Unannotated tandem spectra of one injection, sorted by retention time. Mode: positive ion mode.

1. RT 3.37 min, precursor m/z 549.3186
vs (over 50%) at m/z 337.1042.
s (15 to 50%) at m/z 89.0596.
m (4 to 15%) at m/z 134.0871, 142.9482, 151.9838, 223.0092, 223.0696, 232.1273, 233.0806, 241.0806, 281.0847, 307.1308, 338.1014, 365.6809, 447.2297, 530.1572, 546.2821, 547.2626.

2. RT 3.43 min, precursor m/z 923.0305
vs (over 50%) at m/z 677.9748, 789.9894.
s (15 to 50%) at m/z 247.9341, 321.9315, 433.9401, 453.9527, 565.9633, 678.9762.
m (4 to 15%) at m/z 229.9235, 245.9369, 319.9344, 337.9413, 339.9401, 341.9323, 545.9594, 566.9499, 657.9692, 790.9969.

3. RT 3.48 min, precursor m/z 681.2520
vs (over 50%) at m/z 337.1048, 365.1341.
s (15 to 50%) at m/z 366.1411, 681.2527.
m (4 to 15%) at m/z 338.1039, 365.1860, 365.9370, 367.1433.
w (up to 4%) at m/z 181.0532, 243.0705, 271.1368, 311.0634, 326.2040, 339.1154, 367.2197, 369.0660, 387.0836, 407.2479.

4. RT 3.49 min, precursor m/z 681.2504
vs (over 50%) at m/z 337.1043, 365.1374.
s (15 to 50%) at m/z 366.1388.
m (4 to 15%) at m/z 338.1087, 365.1963, 367.1524.
w (up to 4%) at m/z 84.0455, 284.1723, 336.1224, 354.2320, 364.1848, 369.0451, 426.0016, 459.2057, 507.1765, 521.2134, 653.3363, 681.2568.

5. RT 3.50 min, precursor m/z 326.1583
vs (over 50%) at m/z 109.0430, 116.0522, 262.1034.
s (15 to 50%) at m/z 121.0603, 149.0709, 177.0613, 181.0954, 205.1300, 212.1362, 220.0697, 221.0706, 222.0899, 238.0658, 246.0743, 247.0821, 250.1002, 261.0900, 307.1568.

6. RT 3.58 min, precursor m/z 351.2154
vs (over 50%) at m/z 351.2126.
s (15 to 50%) at m/z 349.2001.
m (4 to 15%) at m/z 153.0927, 157.0717, 172.9431, 227.1521, 239.1752, 239.7780, 247.0953, 309.2030, 328.8494, 336.2212, 349.0293, 349.1671.
w (up to 4%) at m/z 121.1120, 201.0800, 219.8166, 295.2307.

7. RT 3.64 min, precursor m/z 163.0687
vs (over 50%) at m/z 105.0332.
s (15 to 50%) at m/z 139.0578.
m (4 to 15%) at m/z 97.9861, 116.0334, 117.0748.

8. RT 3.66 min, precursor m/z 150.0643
vs (over 50%) at m/z 105.0340.
s (15 to 50%) at m/z 106.0353, 150.0664.
m (4 to 15%) at m/z 77.0386, 95.0487, 104.0079, 137.0314.

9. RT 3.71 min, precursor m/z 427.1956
vs (over 50%) at m/z 427.1900.
s (15 to 50%) at m/z 425.2100.
m (4 to 15%) at m/z 128.1203, 145.1079, 209.0770, 223.0839, 225.1111, 259.1502, 272.1032, 293.1761, 299.0164, 334.0939, 349.1942, 356.0648, 363.7646, 385.0876, 412.3413, 425.2910.

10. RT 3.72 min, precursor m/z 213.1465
vs (over 50%) at m/z 213.1485.
m (4 to 15%) at m/z 99.0490, 99.0805, 105.0346, 133.0924, 149.0588, 149.9429, 150.0616, 159.0527, 162.0060, 167.1081, 172.0811, 174.0608, 193.0775, 194.0722, 195.1206, 195.9660, 202.0912.

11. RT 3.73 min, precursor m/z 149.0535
vs (over 50%) at m/z 105.0325.
s (15 to 50%) at m/z 77.0358, 126.0478, 130.0858.
m (4 to 15%) at m/z 144.9805.

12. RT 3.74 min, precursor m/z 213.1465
vs (over 50%) at m/z 213.1443.
m (4 to 15%) at m/z 104.0938, 105.0325, 106.0376, 114.0791, 125.9853, 142.0865, 149.0585, 150.0607, 154.0511, 154.1285, 156.9590, 166.1236, 172.9556, 192.0935, 201.0956, 210.1012, 210.9283.

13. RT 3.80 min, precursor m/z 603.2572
vs (over 50%) at m/z 365.1342.
s (15 to 50%) at m/z 261.1106, 366.1381.
m (4 to 15%) at m/z 191.1502, 254.0784, 262.1104, 267.0576, 285.1533, 287.0216, 307.1309, 308.1898, 365.0874, 409.0781, 435.0644, 487.7584, 488.9870, 512.4691, 515.0283.

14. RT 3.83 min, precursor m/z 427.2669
vs (over 50%) at m/z 427.2655.
m (4 to 15%) at m/z 81.0744, 395.1336, 409.2285, 425.2088.
w (up to 4%) at m/z 127.1148, 149.0682, 165.9803, 167.0895, 238.1672, 291.1009, 305.1616, 321.8618, 365.0172, 366.2247, 371.2322, 383.1921, 405.1432.

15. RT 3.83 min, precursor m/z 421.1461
vs (over 50%) at m/z 421.1463.
m (4 to 15%) at m/z 192.8918, 267.0826, 269.1831, 270.1754, 285.0602, 362.1482, 419.2473.
w (up to 4%) at m/z 79.0525, 123.0863, 136.9301, 149.0933, 161.0607, 229.1531, 279.2356, 406.2252, 412.1994, 418.2310.

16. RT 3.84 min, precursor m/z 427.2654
vs (over 50%) at m/z 427.2662.
m (4 to 15%) at m/z 110.1079, 125.0599, 183.0060, 185.0910, 195.0139, 217.0887, 248.0483, 301.0907, 309.2046, 331.1087, 346.9514, 378.2310, 391.2125, 395.1364, 417.1411, 425.2154, 425.2420.

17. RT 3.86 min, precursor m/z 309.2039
vs (over 50%) at m/z 309.2008.
s (15 to 50%) at m/z 105.0376, 307.1987.
m (4 to 15%) at m/z 95.0879, 124.0334, 125.0995, 145.0250, 161.1344, 176.9732, 181.1262, 185.0905, 203.0592, 206.7608, 238.9292, 243.0678, 265.2546, 278.1658, 291.1206.

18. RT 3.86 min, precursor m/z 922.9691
vs (over 50%) at m/z 677.9747, 789.9886.
s (15 to 50%) at m/z 247.9339, 321.9291, 453.9492, 565.9623, 790.9826.
m (4 to 15%) at m/z 185.9513, 232.9231, 245.9383, 248.9146, 250.9098, 319.9350, 339.9432, 431.9465, 543.9577, 545.9581, 678.9734.

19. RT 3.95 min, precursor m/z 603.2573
vs (over 50%) at m/z 365.1371.
s (15 to 50%) at m/z 261.1097, 366.1428.
m (4 to 15%) at m/z 261.0753, 262.1144.
w (up to 4%) at m/z 197.0119, 215.0181, 363.1750, 367.1407, 368.1512, 379.1615, 601.2851.

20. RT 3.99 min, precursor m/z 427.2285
vs (over 50%) at m/z 427.2336.
s (15 to 50%) at m/z 425.2480.
m (4 to 15%) at m/z 81.0728, 97.0996, 107.0807, 117.0772, 143.0855, 163.1143, 166.1557, 248.1194, 267.1360, 295.2220, 311.0619, 387.1952, 390.1773, 407.1964, 425.1639, 425.3337.

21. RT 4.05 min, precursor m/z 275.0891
vs (over 50%) at m/z 275.0865.
s (15 to 50%) at m/z 235.0681.
m (4 to 15%) at m/z 83.0874, 95.0854, 106.0346, 109.1051, 151.0706, 157.0542, 161.0999, 192.0743, 243.0540, 256.2061, 257.0303.

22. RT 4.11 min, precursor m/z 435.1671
vs (over 50%) at m/z 435.1620.
s (15 to 50%) at m/z 433.2566.
m (4 to 15%) at m/z 125.0971, 189.1200, 191.1077, 215.1636, 227.1251, 232.0928, 233.0934, 243.8707, 250.8425, 306.8731, 309.7729, 347.8879, 377.1625, 409.1784, 415.2331, 421.8918.

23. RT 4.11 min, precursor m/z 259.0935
vs (over 50%) at m/z 259.0913.
m (4 to 15%) at m/z 93.0335, 142.1178, 156.0822, 171.1390, 197.0149, 198.9515, 208.1452, 213.9676, 214.1175, 216.0814, 229.0716, 233.0440, 233.1319, 245.1343, 254.9716, 257.0766.

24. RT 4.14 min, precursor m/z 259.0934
vs (over 50%) at m/z 97.1050, 123.0808, 125.0966, 137.0947, 145.0192, 183.1805, 184.0846, 187.0438, 189.0704, 197.0022, 207.0506, 209.0466, 225.1343, 241.1888, 243.1649, 246.1007, 251.1242.
s (15 to 50%) at m/z 151.0772.

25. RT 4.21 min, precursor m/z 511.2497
vs (over 50%) at m/z 80.0218, 121.0659, 163.0594, 178.1383, 203.1391, 229.0476, 233.0761, 249.1189, 267.1215, 271.1125, 295.1938, 353.1961, 391.0820, 404.0872, 409.1479, 489.6515, 495.2905, 509.2756.

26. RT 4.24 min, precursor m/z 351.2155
vs (over 50%) at m/z 351.2131.
m (4 to 15%) at m/z 99.0791, 121.1053, 163.1244, 214.0733, 224.0449, 227.0630, 233.0801, 236.1009, 237.0256, 251.1212, 279.2379, 310.1772, 335.2925, 349.1565, 349.1957.
w (up to 4%) at m/z 137.0945, 187.0577.

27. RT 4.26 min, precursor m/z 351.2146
vs (over 50%) at m/z 351.2136.
m (4 to 15%) at m/z 81.0759, 125.0985, 127.0771, 135.0348, 149.0616, 151.0938, 167.1058, 169.0757, 172.0752, 233.0741, 243.1249, 250.8802, 269.0799, 329.1251, 329.1611, 333.2068, 349.1978.

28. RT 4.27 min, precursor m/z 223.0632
vs (over 50%) at m/z 223.0636.
s (15 to 50%) at m/z 101.0217, 105.0287, 111.0497, 121.0620, 143.0015, 174.9900, 179.1300, 201.0027, 206.9984, 209.0080, 213.0019, 217.0740.
m (4 to 15%) at m/z 150.1018, 171.0316, 198.9517, 199.0706, 207.1403.

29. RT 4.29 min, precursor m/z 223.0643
vs (over 50%) at m/z 223.0628.
s (15 to 50%) at m/z 189.1305, 207.0334.
m (4 to 15%) at m/z 85.0312, 95.0490, 109.0761, 126.0904, 135.0341, 136.1213, 149.0222, 159.9709, 179.1842, 191.0037, 205.1185, 207.0148, 207.0622, 209.0144, 217.0734.

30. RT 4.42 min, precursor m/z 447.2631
vs (over 50%) at m/z 149.0617, 245.1347, 429.2488.
s (15 to 50%) at m/z 89.0611, 149.0254, 189.1158, 203.1308, 227.1273, 228.1368, 241.1453, 411.2331, 445.2413.
m (4 to 15%) at m/z 105.0362, 125.0976, 156.9868, 259.1533, 441.9135, 445.2785.

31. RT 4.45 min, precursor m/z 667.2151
vs (over 50%) at m/z 337.1057, 353.0985.
s (15 to 50%) at m/z 354.0976.
m (4 to 15%) at m/z 338.1094, 353.2305, 355.1010, 665.3481.
w (up to 4%) at m/z 143.0544, 164.9309, 208.1022, 215.0153, 299.0424, 351.2112, 356.1051, 371.1704, 422.0753, 486.2525, 605.1252.

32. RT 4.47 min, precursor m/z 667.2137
vs (over 50%) at m/z 353.1022.
s (15 to 50%) at m/z 337.1051, 354.0969.
m (4 to 15%) at m/z 83.0863, 227.1733, 295.2030, 309.2133, 338.1090, 353.0448, 353.1726, 355.1099, 367.1736, 422.9466, 506.0785, 509.3802, 622.9415, 644.3320, 651.3032.

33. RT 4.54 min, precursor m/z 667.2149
vs (over 50%) at m/z 337.1055, 353.0987.
s (15 to 50%) at m/z 338.1073.
m (4 to 15%) at m/z 179.0020, 220.1126, 307.0050, 335.1848, 335.2261, 337.8162, 339.1096, 351.7652, 353.0418, 354.1063, 355.1044, 367.1573, 534.1303, 618.8176, 665.3549.

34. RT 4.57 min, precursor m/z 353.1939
vs (over 50%) at m/z 353.1965.
m (4 to 15%) at m/z 142.9553, 148.9841, 159.1085, 161.1002, 165.0905, 206.0466, 231.1372, 243.0912, 249.0699, 256.1595, 273.1380, 287.1411, 291.1661, 313.2956, 317.1713, 331.2197, 351.1642.

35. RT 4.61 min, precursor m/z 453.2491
vs (over 50%) at m/z 453.2436.
m (4 to 15%) at m/z 84.0490, 197.1129, 205.1241, 227.1290, 229.1602, 291.0413, 301.1133, 317.1703, 337.1058, 363.1530, 378.2057, 397.0979, 406.0721, 431.9901, 433.1989, 451.0670, 451.2285.

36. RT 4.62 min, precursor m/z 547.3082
vs (over 50%) at m/z 337.1073.
s (15 to 50%) at m/z 125.0986, 338.1136, 529.3080.
m (4 to 15%) at m/z 83.0881, 149.0585, 183.0759, 192.8869, 213.1141, 231.1231, 353.1647, 359.2040, 373.2226, 387.2305, 401.2238, 404.2460, 509.3228, 511.2967.

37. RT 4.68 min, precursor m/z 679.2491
vs (over 50%) at m/z 337.1048, 365.1363.
s (15 to 50%) at m/z 366.1381.
m (4 to 15%) at m/z 164.0817, 176.0921, 233.0711, 243.1810, 338.0975, 347.1872, 367.1441, 389.2160, 677.2181, 677.3995.
w (up to 4%) at m/z 265.9501, 429.2207, 504.1639, 620.9364, 677.3450.

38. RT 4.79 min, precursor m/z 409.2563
vs (over 50%) at m/z 409.2587.
m (4 to 15%) at m/z 113.0611, 136.0829, 141.0420, 149.0970, 161.0961, 175.1133, 179.9685, 217.1580, 248.0992, 249.1493, 267.0511, 276.1222, 292.2643, 301.1083, 309.1790, 369.1685, 407.2494.

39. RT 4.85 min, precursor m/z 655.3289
vs (over 50%) at m/z 337.1058, 338.1065.
m (4 to 15%) at m/z 178.0520, 209.0491, 228.1461, 232.1368, 327.2844, 337.0538, 337.1552, 339.1093, 339.2127, 353.2165, 365.2306, 388.1812, 403.1545, 420.0658, 546.3918, 653.2976.

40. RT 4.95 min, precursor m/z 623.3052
vs (over 50%) at m/z 621.4111, 623.3043.
s (15 to 50%) at m/z 365.1356.
m (4 to 15%) at m/z 135.0765, 136.9335, 211.0947, 307.1915, 311.2238, 318.1244, 337.1080, 410.0252, 416.6540, 435.2000, 437.2155, 524.1981, 524.3360, 600.2365, 621.3325.

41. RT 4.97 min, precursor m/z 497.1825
vs (over 50%) at m/z 497.1825.
m (4 to 15%) at m/z 105.0356, 137.1219, 151.0405, 151.0948, 153.0876, 217.0950, 233.0779, 245.1394, 381.1409, 388.1711, 433.1456, 445.1872, 451.0533, 457.9303, 476.3571, 479.2652, 495.2898.

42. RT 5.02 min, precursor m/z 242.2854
vs (over 50%) at m/z 242.2865.
m (4 to 15%) at m/z 97.0624, 143.1462, 178.9718, 179.1849, 180.0068, 180.1807, 189.1106, 190.9010, 197.0123, 199.1500, 201.0064, 207.1359, 209.0882, 227.0806, 228.9810.

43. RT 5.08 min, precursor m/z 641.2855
vs (over 50%) at m/z 641.2851.
s (15 to 50%) at m/z 227.1313, 245.0709, 263.0800, 324.1425, 337.1045, 453.1788, 454.1778, 471.1914.
m (4 to 15%) at m/z 227.0577, 301.0967, 303.1125, 338.1110, 453.1355, 458.9847, 639.2852, 639.3362, 639.3818.

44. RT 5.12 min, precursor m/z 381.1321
vs (over 50%) at m/z 381.1337.
s (15 to 50%) at m/z 213.0349, 259.0939.
m (4 to 15%) at m/z 125.0986, 151.1089, 167.1096, 180.0109, 197.0075, 207.0842, 250.0607, 263.2015, 278.0082, 297.2136, 325.6815, 330.1846, 349.0685, 365.1655, 379.2196.

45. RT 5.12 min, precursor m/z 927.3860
vs (over 50%) at m/z 923.0146.
s (15 to 50%) at m/z 924.0111, 927.3879.
m (4 to 15%) at m/z 131.0862, 183.9767, 268.9230, 304.0337, 321.9489, 359.9424, 565.9668, 566.9602, 677.9746, 678.9893, 679.9659, 687.3006, 790.9933, 867.3641, 925.0240.

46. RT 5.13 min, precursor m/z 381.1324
vs (over 50%) at m/z 381.1333.
s (15 to 50%) at m/z 289.1816.
m (4 to 15%) at m/z 82.0263, 85.0682, 95.0848, 149.0114, 149.0549, 149.1366, 155.0836, 160.1105, 197.0131, 240.0995, 262.0036, 275.0671, 318.9015, 340.6739, 369.1857, 379.2061.

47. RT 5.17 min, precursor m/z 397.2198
vs (over 50%) at m/z 397.2174.
m (4 to 15%) at m/z 122.1052, 161.1288, 163.1157, 177.1127, 197.1496, 289.1655, 289.1858, 297.2446, 299.1972, 305.8822, 337.1096, 341.9160, 348.1856, 351.1861, 371.1973, 377.2729, 385.1774.

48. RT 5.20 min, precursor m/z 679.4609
vs (over 50%) at m/z 365.1375, 679.4646.
s (15 to 50%) at m/z 337.1030.
m (4 to 15%) at m/z 338.1067, 365.0780, 365.1971, 365.2290, 366.1440, 366.2332, 367.1450, 367.2185, 546.2769, 677.3929.
w (up to 4%) at m/z 141.0935, 363.2036, 368.1359, 510.1637, 677.4492.

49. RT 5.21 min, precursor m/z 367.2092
vs (over 50%) at m/z 365.1352.
s (15 to 50%) at m/z 367.2101.
m (4 to 15%) at m/z 305.2036, 333.2269, 365.1968, 365.2248.
w (up to 4%) at m/z 117.0936, 209.9325, 211.0961, 220.1255, 231.0544, 235.1402, 263.0748, 331.1750, 342.1731, 345.2393, 351.2863, 365.2610.

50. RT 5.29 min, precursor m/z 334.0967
vs (over 50%) at m/z 149.0600.
s (15 to 50%) at m/z 105.0338, 334.0967.
m (4 to 15%) at m/z 150.0633, 215.0233.
w (up to 4%) at m/z 197.0132.

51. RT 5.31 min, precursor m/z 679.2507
vs (over 50%) at m/z 337.1063, 365.1362.
s (15 to 50%) at m/z 338.1082, 366.1377.
m (4 to 15%) at m/z 339.1109, 365.2213, 677.4424.
w (up to 4%) at m/z 245.0728, 365.1915, 367.1436, 368.2129.

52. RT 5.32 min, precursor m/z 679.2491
vs (over 50%) at m/z 337.1032, 365.1366.
s (15 to 50%) at m/z 366.1414.
m (4 to 15%) at m/z 338.1089, 361.2306.
w (up to 4%) at m/z 339.1183, 365.1884, 365.2272, 367.1415, 677.4423.

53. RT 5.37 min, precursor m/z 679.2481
vs (over 50%) at m/z 337.1040, 365.1368.
s (15 to 50%) at m/z 366.1412.
m (4 to 15%) at m/z 338.1070.
w (up to 4%) at m/z 243.1010, 367.1653, 677.4487.

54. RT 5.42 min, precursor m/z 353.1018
vs (over 50%) at m/z 233.0785, 353.1020.
m (4 to 15%) at m/z 145.1003, 155.1096, 205.1656, 215.0944, 234.0806, 261.2207, 296.1484, 320.0191, 333.7258, 340.0725, 345.8814, 351.2144.
w (up to 4%) at m/z 93.0687, 231.9514, 235.0911, 243.2081.

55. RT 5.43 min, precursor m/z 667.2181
vs (over 50%) at m/z 337.1053.
s (15 to 50%) at m/z 338.1099.
m (4 to 15%) at m/z 233.0810, 337.2390, 338.2465, 353.0996, 664.3325.
w (up to 4%) at m/z 243.0924, 247.0886, 337.0322, 338.0652, 339.1089, 349.1985, 365.1338, 372.2122, 373.2268, 665.3394.

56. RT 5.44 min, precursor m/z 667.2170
vs (over 50%) at m/z 337.1045.
s (15 to 50%) at m/z 337.2384, 338.1111.
m (4 to 15%) at m/z 233.0819, 247.0860, 339.2528, 340.2527, 353.0991, 373.2283, 664.3354.
w (up to 4%) at m/z 261.1029, 335.2182, 338.2442, 351.2098, 373.1925, 374.2331, 391.2452, 664.3765.

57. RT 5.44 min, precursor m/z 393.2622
vs (over 50%) at m/z 393.2576.
m (4 to 15%) at m/z 134.1045, 135.0803, 149.0250, 150.0553, 195.1147, 195.1350, 197.2133, 256.9546, 305.1747, 312.8846, 325.1675, 332.0629, 343.0997, 355.2220, 371.2108, 373.2715, 379.3122.

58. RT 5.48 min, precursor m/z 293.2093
vs (over 50%) at m/z 95.0503, 151.1157, 152.1132, 188.0695, 195.0998, 215.0346, 223.1366, 275.1898, 277.1795.
s (15 to 50%) at m/z 93.0708, 97.0665, 117.0696, 119.9295, 127.1102, 257.2294, 267.0792, 268.8919, 270.9290.

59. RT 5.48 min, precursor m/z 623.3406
vs (over 50%) at m/z 623.3394.
s (15 to 50%) at m/z 337.1040, 621.3730.
m (4 to 15%) at m/z 197.1379, 236.9608, 251.2038, 273.2590, 293.2124, 309.9095, 334.9341, 338.1188, 365.1386, 383.2703, 493.3639, 538.0569, 563.0939, 589.0189, 621.4270.

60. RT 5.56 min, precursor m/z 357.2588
vs (over 50%) at m/z 357.2617.
m (4 to 15%) at m/z 106.0268, 135.0822, 147.1126, 163.0753, 171.0789, 183.1051, 186.0851, 188.1435, 192.8828, 239.2103, 257.1937, 267.1055, 290.1082, 311.2042, 322.3147, 332.0610, 355.2741.

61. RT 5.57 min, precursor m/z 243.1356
vs (over 50%) at m/z 243.1348.
s (15 to 50%) at m/z 85.0981, 99.0809, 111.0493, 187.9978, 225.2204, 230.0002.
m (4 to 15%) at m/z 100.0869, 194.7660, 227.1219.

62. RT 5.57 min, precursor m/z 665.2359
vs (over 50%) at m/z 337.1046, 351.1210.
s (15 to 50%) at m/z 338.1091, 352.1245.
m (4 to 15%) at m/z 151.0684, 195.1098, 238.2632, 274.9403, 288.8588, 307.1462, 329.2041, 335.2221, 352.0842, 365.1371, 531.2178, 647.3875, 663.3337, 663.3693.

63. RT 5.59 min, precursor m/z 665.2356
vs (over 50%) at m/z 337.1049, 351.1200.
s (15 to 50%) at m/z 352.1234.
m (4 to 15%) at m/z 338.1100, 339.1151, 365.1369, 663.4406.
w (up to 4%) at m/z 90.0634, 131.9910, 138.1046, 143.0981, 335.2167, 350.1321, 353.0733, 466.9759, 537.2314, 573.3814, 663.3170.

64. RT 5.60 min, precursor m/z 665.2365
vs (over 50%) at m/z 337.1061, 351.1203.
s (15 to 50%) at m/z 352.1241.
m (4 to 15%) at m/z 338.1084, 351.0728.
w (up to 4%) at m/z 144.0795, 153.0971, 178.1190, 273.8942, 349.2051, 353.0924, 353.1276, 355.0740, 433.1542, 498.0903, 521.2861, 563.2738, 663.4344.

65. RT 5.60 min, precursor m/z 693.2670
vs (over 50%) at m/z 351.1171, 365.1375.
s (15 to 50%) at m/z 337.1023.
m (4 to 15%) at m/z 117.0886, 119.0899, 213.0477, 351.0765, 351.1563, 352.1257, 356.0306, 366.1336, 434.1674, 499.7453, 537.1413, 577.5676, 657.4971, 679.5114, 691.4347.

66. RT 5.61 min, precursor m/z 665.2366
vs (over 50%) at m/z 337.1030, 351.1202.
s (15 to 50%) at m/z 338.1139, 352.1284, 365.1392.
m (4 to 15%) at m/z 185.1008, 266.9413, 276.1278, 279.9134, 334.2019, 353.0876, 353.1304, 375.2338, 391.0861, 423.0831, 549.7413, 662.2878, 663.4378.

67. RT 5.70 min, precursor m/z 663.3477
vs (over 50%) at m/z 337.1059.
s (15 to 50%) at m/z 338.1112.
m (4 to 15%) at m/z 83.0492, 145.1103, 151.1129, 213.0906, 327.1815, 337.0534, 337.2285, 339.1165, 340.1126, 365.1347, 366.1427, 481.1953, 520.7259, 531.1646, 661.3351, 661.3842.

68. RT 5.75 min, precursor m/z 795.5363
vs (over 50%) at m/z 795.5372.
m (4 to 15%) at m/z 131.0834, 163.0753, 182.0220, 230.0515, 242.9902, 243.0941, 337.1056, 357.1541, 358.8568, 425.1997, 468.8710, 479.3152, 637.8015, 686.3410, 753.9894, 792.5702, 793.4249.

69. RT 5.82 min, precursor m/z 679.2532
vs (over 50%) at m/z 337.1051, 365.1367.
s (15 to 50%) at m/z 338.1112, 366.1427.
w (up to 4%) at m/z 339.1126, 365.0673.

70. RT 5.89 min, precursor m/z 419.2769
vs (over 50%) at m/z 419.2747.
m (4 to 15%) at m/z 81.0662, 149.0603, 159.0804, 199.0050, 210.0656, 236.0680, 250.1203, 253.0775, 256.1587, 274.1584, 301.0821, 313.2514, 356.2110, 359.1251, 393.9671, 403.1770, 417.2587.

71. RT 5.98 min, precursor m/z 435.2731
vs (over 50%) at m/z 347.1825, 435.2732.
s (15 to 50%) at m/z 182.0515, 348.1799, 349.1836, 365.1299.
m (4 to 15%) at m/z 99.0806, 105.0348, 119.0828, 163.0747, 221.9495, 265.2648, 317.1749, 319.1885, 343.0578, 417.2600, 418.2612, 433.0515.

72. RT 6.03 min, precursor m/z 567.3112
vs (over 50%) at m/z 487.3607.
s (15 to 50%) at m/z 146.0884, 147.0769, 188.1120, 199.1265, 203.1253, 232.1567, 247.1678, 249.1118, 352.2728, 379.2102, 385.4644, 488.3657, 564.3753, 564.5075, 565.2559, 565.3472, 565.3895.

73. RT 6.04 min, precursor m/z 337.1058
vs (over 50%) at m/z 337.1057.
m (4 to 15%) at m/z 335.2178.
w (up to 4%) at m/z 170.1254.

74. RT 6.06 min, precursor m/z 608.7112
vs (over 50%) at m/z 85.1029, 133.0841, 247.2060, 365.1384, 531.3927, 601.0504, 605.4289, 606.4194.
s (15 to 50%) at m/z 146.0930, 166.0933, 177.1133, 188.0995, 221.1377, 301.8445, 319.2032, 337.1011, 605.3605, 606.3660.

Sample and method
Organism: Homo sapiens
MS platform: maXis
Sample: material: feces
Title: Danone fermentation study
Repository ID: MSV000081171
